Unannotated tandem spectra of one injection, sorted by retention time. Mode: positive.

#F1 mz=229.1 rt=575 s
{"peaks": [[70.5, 2], [82.8, 5], [100.1, 2], [101.0, 4], [110.8, 6], [115.1, 1], [128.8, 61], [140.9, 19], [145.9, 4], [146.8, 68], [157.2, 1], [174.9, 1], [176.7, 1], [182.7, 1], [193.0, 13], [210.0, 13], [210.9, 100], [214.6, 2], [229.0, 2]]}

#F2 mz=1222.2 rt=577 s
{"peaks": [[391.0, 5], [432.1, 1], [522.6, 2], [554.9, 2], [653.9, 3], [667.1, 1], [673.9, 5], [746.0, 7], [757.9, 3], [766.1, 3], [773.5, 1], [776.3, 5], [778.2, 10], [866.0, 5], [877.9, 10], [878.6, 2], [890.0, 11], [977.7, 11], [978.4, 19], [979.1, 19], [990.1, 31], [991.2, 16], [1049.5, 1], [1089.3, 2], [1090.0, 100], [1090.8, 3], [1091.7, 3], [1108.2, 6], [1109.8, 1], [1163.5, 17], [1195.8, 7], [1203.8, 7], [1211.3, 3], [1222.0, 3]]}

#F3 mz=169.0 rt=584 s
{"peaks": [[70.0, 100], [71.9, 1], [95.9, 1], [97.5, 7], [98.2, 4], [110.0, 2], [112.9, 7], [123.0, 4], [124.2, 1], [125.1, 5], [126.9, 2], [136.4, 3], [140.9, 73], [145.4, 2], [151.3, 13], [152.1, 4], [155.0, 3], [157.9, 6]]}

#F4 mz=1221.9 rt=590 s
{"peaks": [[421.1, 10], [451.0, 8], [512.9, 1], [665.7, 5], [673.3, 2], [753.0, 2], [777.6, 1], [779.2, 1], [784.0, 1], [785.7, 5], [866.0, 12], [878.1, 20], [879.0, 2], [889.9, 16], [978.1, 30], [990.0, 53], [991.0, 2], [1017.0, 4], [1081.0, 2], [1090.0, 100], [1091.0, 5], [1096.6, 1], [1101.6, 5], [1221.9, 4]]}

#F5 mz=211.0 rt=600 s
{"peaks": [[69.3, 3], [69.9, 25], [79.7, 9], [82.6, 1], [86.0, 9], [109.8, 7], [110.9, 2], [125.2, 4], [126.2, 6], [127.3, 31], [128.7, 9], [138.1, 17], [139.7, 2], [140.6, 4], [141.2, 3], [147.0, 15], [150.1, 1], [154.1, 7], [155.0, 10], [166.0, 3], [166.9, 6], [178.5, 2], [183.0, 83], [187.0, 2], [192.9, 100], [194.0, 23], [194.7, 2], [201.4, 2], [204.2, 1]]}

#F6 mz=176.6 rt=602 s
{"peaks": [[74.0, 2], [114.8, 1], [119.3, 3], [120.2, 4], [121.1, 1], [134.9, 7], [148.4, 13], [149.2, 3], [155.6, 3], [158.0, 5], [158.9, 100], [176.7, 37]]}

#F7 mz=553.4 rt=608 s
{"peaks": [[183.0, 7], [279.1, 16], [285.2, 19], [295.5, 14], [301.2, 4], [337.1, 11], [352.1, 35], [356.5, 16], [357.6, 13], [364.8, 10], [366.2, 3], [374.7, 15], [409.4, 14], [410.8, 5], [416.2, 13], [422.5, 8], [436.5, 10], [439.0, 21], [439.9, 11], [457.0, 8], [468.6, 7], [482.5, 29], [484.3, 10], [491.1, 10], [496.9, 10], [516.7, 30], [518.1, 4], [523.1, 38], [523.9, 25], [525.5, 8], [529.3, 13], [534.1, 15], [535.7, 100], [541.7, 28], [545.1, 3]]}

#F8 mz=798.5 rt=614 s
{"peaks": [[378.9, 61], [425.2, 60], [427.1, 7], [454.9, 18], [503.8, 52], [573.1, 39], [584.9, 5], [609.3, 16], [619.0, 16], [629.7, 91], [633.8, 57], [638.6, 41], [642.2, 60], [656.8, 65], [681.2, 17], [686.0, 29], [697.5, 18], [729.8, 83], [749.1, 37], [754.1, 68], [762.4, 27], [767.8, 28], [780.4, 55], [781.2, 43], [785.6, 100]]}

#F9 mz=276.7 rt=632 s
{"peaks": [[86.1, 21], [97.3, 9], [107.0, 5], [120.2, 8], [125.0, 10], [135.3, 8], [136.0, 100], [140.4, 1], [141.1, 4], [146.8, 14], [170.8, 5], [175.1, 3], [185.2, 2], [198.1, 2], [203.2, 19], [207.8, 9], [209.6, 1], [212.8, 4], [214.0, 2], [220.6, 3], [229.0, 6], [230.9, 70], [232.0, 13], [235.2, 6], [238.1, 2], [244.1, 3], [245.2, 4], [248.9, 70], [252.5, 29], [257.9, 1], [258.9, 58], [260.3, 9], [263.7, 8], [264.5, 2], [270.0, 2], [276.6, 36]]}

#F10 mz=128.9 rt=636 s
{"peaks": [[45.5, 6], [71.9, 18], [84.0, 5], [85.7, 4], [99.7, 3], [100.8, 6], [109.4, 2], [110.9, 100], [111.9, 3], [114.9, 2], [128.8, 5]]}

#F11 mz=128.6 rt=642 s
{"peaks": [[58.0, 4], [72.1, 8], [73.0, 2], [81.9, 2], [84.0, 7], [85.8, 11], [88.7, 7], [100.8, 14], [109.0, 4], [110.8, 100], [111.8, 2], [123.1, 1]]}

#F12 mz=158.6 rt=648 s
{"peaks": [[70.9, 6], [79.2, 5], [88.9, 34], [90.8, 3], [93.9, 1], [94.8, 4], [96.9, 11], [106.7, 25], [107.8, 9], [113.5, 6], [114.8, 17], [116.7, 4], [122.0, 7], [123.6, 3], [124.7, 100], [128.9, 57], [129.9, 8], [130.8, 36], [135.6, 6], [140.8, 20], [141.9, 2], [146.6, 59], [147.5, 13], [152.0, 5], [159.0, 5]]}

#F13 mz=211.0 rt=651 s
{"peaks": [[69.9, 31], [70.7, 8], [86.0, 20], [94.7, 3], [97.0, 7], [97.8, 2], [105.1, 2], [109.9, 3], [111.2, 4], [125.8, 5], [126.9, 12], [128.6, 4], [136.9, 6], [138.0, 10], [140.9, 12], [147.1, 8], [149.2, 3], [151.3, 6], [154.8, 14], [157.1, 2], [164.8, 7], [167.0, 4], [168.8, 2], [175.0, 12], [176.0, 4], [181.2, 3], [182.1, 3], [183.0, 69], [192.2, 6], [193.0, 100], [194.1, 8], [196.3, 2], [201.6, 2], [205.9, 2], [207.8, 3], [209.0, 4]]}

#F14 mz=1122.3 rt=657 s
{"peaks": [[421.6, 8], [441.1, 5], [554.1, 9], [637.9, 22], [653.4, 17], [654.3, 8], [665.9, 14], [757.9, 7], [766.0, 4], [767.1, 17], [778.3, 12], [779.1, 29], [790.0, 9], [877.9, 60], [879.1, 14], [890.2, 48], [891.1, 14], [950.6, 4], [969.8, 3], [990.1, 100], [991.0, 27]]}

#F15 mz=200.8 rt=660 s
{"peaks": [[101.0, 2], [109.0, 1], [110.8, 24], [113.9, 2], [126.7, 2], [127.8, 2], [128.8, 100], [137.1, 1], [143.2, 1], [145.7, 3], [146.8, 20], [152.9, 4], [164.8, 1], [171.7, 2], [173.1, 1], [175.7, 2], [176.6, 7], [182.2, 5], [182.9, 28], [194.5, 1], [200.9, 2]]}

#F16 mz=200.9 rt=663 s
{"peaks": [[100.8, 2], [109.9, 2], [110.9, 19], [127.1, 1], [128.2, 11], [128.9, 100], [130.5, 2], [146.8, 30], [152.7, 6], [164.9, 4], [172.0, 1], [176.6, 3], [181.7, 2], [182.9, 39], [200.9, 3]]}

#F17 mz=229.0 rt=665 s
{"peaks": [[70.1, 1], [71.0, 3], [83.0, 3], [99.9, 2], [100.8, 3], [109.6, 1], [110.9, 9], [128.8, 56], [139.4, 2], [140.9, 18], [145.8, 1], [146.8, 58], [192.9, 11], [195.9, 3], [209.8, 4], [210.8, 100], [213.4, 1], [228.6, 4]]}

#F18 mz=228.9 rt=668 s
{"peaks": [[70.9, 1], [80.9, 1], [83.0, 1], [100.8, 8], [110.8, 5], [117.2, 1], [127.3, 2], [128.8, 66], [140.9, 17], [146.0, 5], [146.8, 61], [174.7, 1], [192.9, 19], [208.6, 3], [210.0, 14], [210.9, 100], [219.3, 4], [228.9, 4]]}

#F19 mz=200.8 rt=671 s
{"peaks": [[67.1, 1], [100.9, 4], [110.8, 17], [128.8, 100], [146.7, 20], [152.9, 2], [154.9, 1], [158.1, 1], [158.9, 2], [159.9, 1], [176.7, 5], [182.2, 1], [182.9, 36]]}

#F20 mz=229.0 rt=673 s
{"peaks": [[70.9, 5], [82.9, 5], [95.1, 1], [100.7, 3], [110.6, 5], [128.2, 4], [128.8, 48], [140.9, 14], [145.7, 2], [146.8, 75], [175.3, 1], [186.9, 1], [192.1, 1], [193.0, 16], [205.6, 1], [210.0, 10], [210.9, 100], [220.0, 2]]}

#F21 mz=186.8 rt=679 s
{"peaks": [[68.2, 6], [68.9, 5], [70.2, 5], [99.8, 4], [114.7, 37], [128.9, 71], [130.0, 1], [135.2, 3], [136.1, 32], [140.7, 4], [142.9, 14], [145.3, 13], [146.6, 11], [148.7, 21], [153.7, 7], [156.8, 3], [158.7, 7], [159.6, 11], [163.8, 100], [168.7, 21], [169.7, 8], [172.0, 7], [173.0, 4], [180.8, 11], [181.6, 100], [182.8, 3], [183.7, 9], [187.1, 16]]}

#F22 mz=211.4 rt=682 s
{"peaks": [[69.9, 25], [71.0, 5], [81.0, 2], [84.9, 7], [86.0, 31], [96.3, 2], [106.9, 2], [110.9, 2], [113.1, 5], [126.9, 14], [128.7, 8], [132.9, 3], [138.0, 15], [140.8, 18], [145.7, 3], [154.8, 15], [156.0, 3], [164.5, 2], [167.1, 8], [168.5, 19], [170.1, 3], [173.0, 3], [174.9, 9], [183.0, 83], [184.0, 9], [191.6, 9], [192.4, 5], [193.0, 100], [194.1, 21], [195.3, 5]]}

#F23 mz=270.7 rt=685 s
{"peaks": [[92.9, 24], [96.4, 95], [98.8, 17], [108.5, 27], [110.7, 15], [125.3, 21], [129.0, 11], [131.1, 10], [137.3, 18], [144.1, 13], [148.7, 20], [151.0, 14], [155.1, 13], [175.0, 18], [177.2, 32], [183.0, 38], [194.6, 26], [209.6, 25], [210.3, 30], [211.2, 80], [219.3, 20], [221.0, 12], [225.2, 27], [229.1, 23], [234.8, 14], [236.6, 24], [238.9, 11], [241.8, 15], [245.4, 19], [246.7, 14], [254.4, 17], [261.8, 15], [264.3, 10], [265.1, 58], [267.2, 16], [270.6, 100]]}

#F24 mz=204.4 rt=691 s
{"peaks": [[94.2, 7], [102.8, 8], [113.4, 8], [129.9, 8], [132.8, 6], [148.4, 3], [159.0, 3], [163.1, 5], [176.6, 20], [177.2, 32], [180.3, 18], [186.1, 12], [188.6, 10], [189.9, 5], [193.4, 5], [194.4, 28], [204.2, 100]]}

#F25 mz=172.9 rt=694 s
{"peaks": [[89.1, 12], [92.1, 3], [116.1, 8], [117.1, 8], [119.1, 5], [127.7, 6], [129.2, 8], [130.8, 31], [139.5, 3], [140.7, 4], [145.0, 50], [148.7, 100], [149.8, 80], [154.6, 24], [155.8, 3], [160.8, 4], [162.7, 6], [171.1, 1], [172.9, 38]]}

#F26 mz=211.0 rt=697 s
{"peaks": [[54.7, 2], [70.0, 36], [71.0, 5], [83.9, 6], [85.0, 3], [85.9, 45], [91.0, 5], [109.1, 5], [122.6, 2], [127.0, 23], [128.6, 2], [130.9, 4], [135.2, 5], [138.1, 8], [140.9, 2], [141.9, 2], [147.1, 12], [149.6, 8], [151.7, 3], [155.0, 11], [165.0, 5], [165.9, 10], [167.2, 5], [174.7, 22], [175.6, 2], [182.0, 20], [183.1, 75], [184.2, 2], [187.8, 4], [192.1, 7], [192.9, 100], [194.0, 82], [199.6, 4], [205.5, 2], [209.0, 2], [211.1, 7]]}

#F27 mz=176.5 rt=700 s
{"peaks": [[79.1, 19], [97.0, 20], [107.0, 9], [117.0, 8], [119.1, 4], [120.1, 37], [129.3, 6], [131.1, 5], [133.6, 35], [134.8, 64], [147.1, 9], [148.3, 6], [148.9, 31], [149.6, 7], [157.4, 15], [158.0, 14], [158.9, 100], [165.5, 3], [176.8, 86]]}

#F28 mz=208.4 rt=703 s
{"peaks": [[60.4, 10], [100.1, 12], [139.1, 6], [149.1, 14], [153.0, 14], [165.5, 33], [166.6, 31], [179.7, 2], [181.0, 15], [184.7, 100], [185.4, 6], [189.9, 13], [190.9, 19], [193.7, 21], [201.8, 9], [208.0, 28]]}

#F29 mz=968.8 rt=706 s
{"peaks": [[458.3, 9], [534.5, 27], [573.2, 7], [590.3, 8], [686.1, 16], [686.7, 16], [697.3, 31], [725.3, 17], [738.9, 8], [740.0, 24], [744.7, 9], [754.6, 14], [765.5, 8], [800.6, 16], [827.5, 18], [840.0, 13], [847.7, 21], [851.2, 10], [857.6, 100], [858.5, 25], [865.4, 73], [871.2, 30], [880.3, 9], [884.1, 10], [884.8, 24], [887.1, 11], [889.4, 31], [900.6, 9], [901.8, 9], [919.5, 7], [920.6, 12], [923.0, 28], [930.7, 8], [933.3, 27], [950.2, 41], [963.6, 15]]}

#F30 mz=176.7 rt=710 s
{"peaks": [[94.9, 2], [106.4, 3], [109.6, 9], [120.1, 6], [122.9, 3], [132.8, 4], [135.1, 8], [137.0, 7], [149.0, 7], [153.5, 2], [158.2, 20], [159.0, 100], [166.7, 2], [170.9, 3], [176.8, 84]]}

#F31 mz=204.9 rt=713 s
{"peaks": [[104.3, 11], [106.0, 4], [116.8, 24], [120.1, 6], [120.9, 10], [130.7, 8], [137.1, 9], [146.2, 31], [148.1, 18], [159.9, 8], [162.9, 40], [173.0, 2], [177.1, 100], [182.8, 4], [185.7, 5], [187.0, 21], [189.7, 32], [194.6, 46], [202.9, 4], [205.1, 62]]}

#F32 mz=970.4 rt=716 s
{"peaks": [[536.1, 15], [659.4, 4], [665.2, 18], [697.2, 14], [759.9, 8], [788.1, 8], [796.0, 100], [833.6, 14], [844.3, 26], [859.3, 9], [888.1, 5], [903.1, 40], [907.1, 27], [911.3, 5], [913.5, 23], [943.2, 48], [952.4, 5], [970.6, 26]]}

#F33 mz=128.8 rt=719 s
{"peaks": [[46.0, 8], [57.8, 6], [71.9, 4], [101.3, 3], [110.9, 100], [111.9, 7], [127.2, 3], [128.9, 56]]}

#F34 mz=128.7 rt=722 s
{"peaks": [[67.1, 9], [82.1, 4], [83.6, 2], [96.9, 6], [99.8, 3], [100.9, 12], [110.1, 12], [111.0, 100], [112.0, 2], [119.4, 3], [129.1, 5]]}

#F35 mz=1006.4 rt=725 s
{"peaks": [[500.0, 9], [555.1, 20], [741.5, 8], [822.7, 7], [838.3, 16], [879.2, 28], [881.5, 3], [975.6, 7], [976.5, 100], [988.5, 4]]}

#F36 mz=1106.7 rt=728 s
{"peaks": [[368.3, 3], [424.0, 2], [436.6, 10], [462.9, 10], [478.3, 8], [493.5, 5], [506.8, 3], [511.2, 2], [514.0, 3], [525.3, 18], [554.8, 7], [594.3, 2], [604.2, 4], [633.3, 4], [660.3, 3], [665.4, 5], [730.1, 6], [747.4, 8], [764.1, 17], [768.1, 7], [778.4, 2], [789.4, 2], [802.6, 2], [803.9, 7], [804.6, 8], [821.4, 100], [932.4, 2], [933.4, 3], [973.4, 3], [989.4, 2], [1027.8, 10], [1035.2, 4], [1053.7, 3], [1071.0, 12], [1071.6, 6], [1088.9, 12]]}

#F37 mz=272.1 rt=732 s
{"peaks": [[81.2, 14], [82.0, 6], [96.9, 13], [103.2, 29], [121.0, 23], [123.6, 20], [134.9, 6], [150.9, 18], [151.9, 22], [153.0, 13], [158.9, 21], [161.1, 23], [162.3, 9], [165.0, 8], [169.1, 7], [173.9, 8], [175.2, 16], [176.3, 9], [186.1, 8], [190.5, 6], [195.9, 6], [198.7, 26], [211.1, 13], [212.1, 59], [213.4, 25], [225.3, 10], [227.1, 25], [229.1, 10], [232.3, 9], [240.2, 9], [244.0, 22], [248.9, 20], [253.9, 7], [266.2, 17], [267.4, 11], [271.7, 100]]}

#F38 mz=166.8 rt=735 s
{"peaks": [[68.6, 5], [83.7, 5], [107.0, 4], [119.8, 45], [121.0, 21], [122.2, 3], [124.2, 6], [125.9, 29], [138.3, 7], [139.1, 25], [143.4, 100], [148.9, 44], [149.8, 13], [151.5, 10], [155.0, 9], [160.9, 18], [161.7, 1], [163.9, 20], [164.7, 5], [166.5, 11]]}

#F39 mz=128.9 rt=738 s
{"peaks": [[72.3, 2], [81.9, 5], [82.9, 2], [83.7, 4], [85.6, 5], [99.4, 3], [100.1, 9], [101.0, 31], [110.9, 100], [112.1, 16], [129.0, 9]]}

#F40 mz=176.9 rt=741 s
{"peaks": [[78.9, 2], [94.2, 2], [108.9, 4], [120.4, 1], [131.1, 2], [134.8, 4], [148.0, 7], [153.6, 3], [158.0, 16], [158.9, 100], [159.9, 1], [172.9, 1], [176.8, 79]]}

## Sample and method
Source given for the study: lichen-associated bacterial communities
Acquired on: Ion trap LC/MS Thermo
Preparation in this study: Bacterial extracts analysed by LC-MS on a Thermo ion trap instrument in positive ionisation mode.
Method: positive mode, ion trap LC-MS
Title: lichen-associated bacterial communities extracts positive mode
Accession: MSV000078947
